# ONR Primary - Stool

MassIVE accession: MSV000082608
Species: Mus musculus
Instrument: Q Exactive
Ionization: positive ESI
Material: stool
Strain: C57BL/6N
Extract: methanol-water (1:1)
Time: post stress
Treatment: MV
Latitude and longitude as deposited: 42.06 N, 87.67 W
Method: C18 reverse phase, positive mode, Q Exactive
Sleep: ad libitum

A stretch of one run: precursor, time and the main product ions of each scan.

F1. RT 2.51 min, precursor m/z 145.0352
strong (>30%): 122.0189
medium (5-30%): 84.9596 97.0073 121.9660

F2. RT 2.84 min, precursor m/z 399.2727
strong (>30%): 399.2714
medium (5-30%): 70.0655 84.0807 110.0712 145.1872 70.0616 86.0966

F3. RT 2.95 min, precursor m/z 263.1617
strong (>30%): 263.1606
medium (5-30%): 136.0754 240.0609
weak (<5%): 70.0652 93.0694 92.1073 51.9222

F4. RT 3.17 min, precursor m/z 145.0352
strong (>30%): 122.0191
medium (5-30%): 84.9597 97.0074 121.9661

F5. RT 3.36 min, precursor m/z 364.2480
strong (>30%): 364.2479
medium (5-30%): 136.0612 324.2325 280.2644 193.9329
weak (<5%): 63.0870

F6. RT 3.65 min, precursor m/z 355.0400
strong (>30%): 355.0442
medium (5-30%): 65.9415 266.1800 114.0706 114.9549

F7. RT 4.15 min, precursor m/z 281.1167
strong (>30%): 281.1141 107.0489 133.0645 263.1071
medium (5-30%): 187.0749 161.0600 145.0651 63.0164 75.9950

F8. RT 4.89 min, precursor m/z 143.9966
strong (>30%): 122.0190 84.9596 121.9660
medium (5-30%): 120.0231 102.9702 97.0074 62.9296

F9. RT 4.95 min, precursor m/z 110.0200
strong (>30%): 87.0039
medium (5-30%): 77.9987 72.9373 67.0545 96.0090
weak (<5%): 90.9474

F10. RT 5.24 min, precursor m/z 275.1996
strong (>30%): 275.1988
medium (5-30%): 88.0757 147.1163 256.2632 95.0853 105.0697 119.0852 107.0856 145.1013 133.1009 256.9805 106.0861 102.0913 121.1010 70.0654 109.1016 161.1329 222.1706 206.0681

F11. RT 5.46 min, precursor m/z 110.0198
strong (>30%): 87.0040
medium (5-30%): 77.9989 96.0092 72.9373 67.0544
weak (<5%): 90.9476

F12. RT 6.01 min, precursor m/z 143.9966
strong (>30%): 84.9597 121.9660 122.0191 79.0179 88.0231
medium (5-30%): 62.9293 70.0128 120.0234 102.9701 56.9652 103.9554 97.0074
weak (<5%): 120.9647 120.9811

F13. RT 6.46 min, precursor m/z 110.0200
strong (>30%): 87.0040
medium (5-30%): 77.9988 96.0092 67.0544 72.9373
weak (<5%): 90.9476

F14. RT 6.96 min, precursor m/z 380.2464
strong (>30%): 339.2202 321.2090 357.2309
medium (5-30%): 340.2242 338.1848 339.1849

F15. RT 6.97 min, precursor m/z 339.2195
strong (>30%): 339.2202 321.2090
medium (5-30%): 56.9652
weak (<5%): 322.2125

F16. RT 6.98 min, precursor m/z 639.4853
strong (>30%): 339.2202 357.2307 321.2091
medium (5-30%): 639.4871 340.2245
weak (<5%): 375.2417

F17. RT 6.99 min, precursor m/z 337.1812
strong (>30%): 337.1813 335.1667
medium (5-30%): 72.9372 333.1511
weak (<5%): 209.8338 50.9581

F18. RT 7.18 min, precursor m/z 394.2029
strong (>30%): 371.1873 353.1762
medium (5-30%): 372.1915 369.1742 351.1612 394.2021

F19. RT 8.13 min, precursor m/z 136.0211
strong (>30%): 136.0212
medium (5-30%): 107.0855 109.0759 93.0695
weak (<5%): 91.0541 94.8993 58.0292

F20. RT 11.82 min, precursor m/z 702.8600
strong (>30%): 226.9511 158.9637 90.9766
medium (5-30%): 362.9248
weak (<5%): 294.9349 606.9440

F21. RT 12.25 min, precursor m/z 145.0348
strong (>30%): 122.0189
medium (5-30%): 121.9658 84.9596 97.0074
weak (<5%): 62.9293

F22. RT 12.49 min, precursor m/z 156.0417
strong (>30%): 113.9635 156.0418 72.9372 131.9737 90.9474
medium (5-30%): 74.0966 142.9666 115.9637 132.9586 130.0627 114.9649 96.9377 73.9378 102.9483 140.9510
weak (<5%): 133.9743 132.9759
